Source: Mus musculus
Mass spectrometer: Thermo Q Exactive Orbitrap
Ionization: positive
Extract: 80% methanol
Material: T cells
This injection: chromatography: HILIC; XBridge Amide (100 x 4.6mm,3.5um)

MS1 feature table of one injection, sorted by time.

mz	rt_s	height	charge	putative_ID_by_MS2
399.2507	181	7.2e5	1
393.2857	184	3.1e8	1
768.5362	184	3.6e7	1
376.2587	184	2.9e7	1
414.2149	184	4.8e6	1
789.4657	184	2.5e6	1
85.3922	184	1.4e6	-
773.4917	184	1.2e6	1
507.3543	184	1.2e6	1
751.5087	184	9.9e5	1
85.3907	184	8.0e5	-
98.3202	184	7.5e5	-
493.3388	184	6.1e5	1
85.5037	184	5.7e5	-
538.5197	186	2.5e6	1
766.5574	186	1.7e6	1
95.0604	186	1.2e6	-
434.3124	186	1.2e6	1
398.2409	186	1.2e6	-
159.1128	186	5.9e5	1
453.1670	187	3.2e6	1
415.2100	187	2.1e6	1
599.3900	187	1.4e6	1
372.2927	187	9.7e5	-
473.2643	187	9.4e5	-
300.1986	187	6.3e5	2
432.2377	189	1.6e7	1
404.2175	189	1.8e6	-
479.3590	189	1.1e6	1
335.2213	189	6.8e5	-
818.4100	189	6.3e5	-
404.2064	191	7.6e7	1
83.0604	191	1.2e7	1
387.1803	191	1.2e7	1
425.1358	191	8.2e6	1
166.0863	191	4.9e6	-	C9H11NO2 [M+H]+
81.0447	191	4.8e6	-
790.3774	191	2.4e6	-
387.1926	191	1.9e6	1
811.3072	191	1.5e6	1
95.0604	191	1.4e6	-
445.2329	191	1.2e6	1
409.1617	191	1.1e6	1
405.2214	191	9.6e5	-
217.1545	191	7.3e5	-
267.1227	191	6.8e5	-
309.2283	192	1.4e7	1
292.2018	192	6.2e6	1
330.1576	192	2.8e6	1
350.2547	192	9.1e5	1
314.1837	192	8.5e5	-
667.4533	192	6.8e5	1
391.2702	194	6.5e6	1
374.2433	194	1.2e6	1
384.7720	194	6.2e5	2
337.2232	195	7.7e5	-
412.1992	195	6.0e5	-
420.2012	199	3.3e6	1
403.1747	199	6.9e5	-
207.1590	201	5.8e5	-
316.2115	202	2.3e6	1
95.0604	202	1.2e6	-
83.0603	204	9.7e6	-
419.1696	204	1.8e6	1
233.1494	206	1.1e6	-
466.1751	207	5.4e6	1
436.1962	209	2.3e6	1
485.3583	209	1.9e6	1
700.5705	209	1.6e6	1
83.0604	211	9.7e6	1
81.0447	211	4.1e6	-
166.0862	212	5.3e6	-	C9H11NO2 [M+H]+
243.1828	212	8.3e5	2
521.3351	214	7.3e5	1
235.1188	216	8.4e5	-
808.5833	217	3.9e6	1
370.4040	217	2.8e6	1
806.5682	217	1.6e6	1
834.5992	217	1.6e6	1
836.6130	217	1.5e6	1
794.6035	217	1.1e6	1
832.5840	217	9.5e5	1
265.1433	217	6.2e5	-
782.5676	219	5.1e6	1
810.5987	219	4.0e6	1
768.5877	219	1.6e6	1
342.3727	219	9.7e5	-
796.6184	219	7.5e5	1
780.5518	219	7.2e5	1
838.6278	219	7.0e5	1
786.5986	221	2.6e7	1
784.5831	221	5.2e6	1
744.5890	221	2.6e6	1
772.6189	221	2.1e6	1
772.5823	221	1.3e6	1
87.3991	221	1.0e6	-
770.6024	221	9.0e5	1
750.5405	221	8.3e5	1
748.5261	221	7.3e5	1
760.5827	222	6.2e7	1
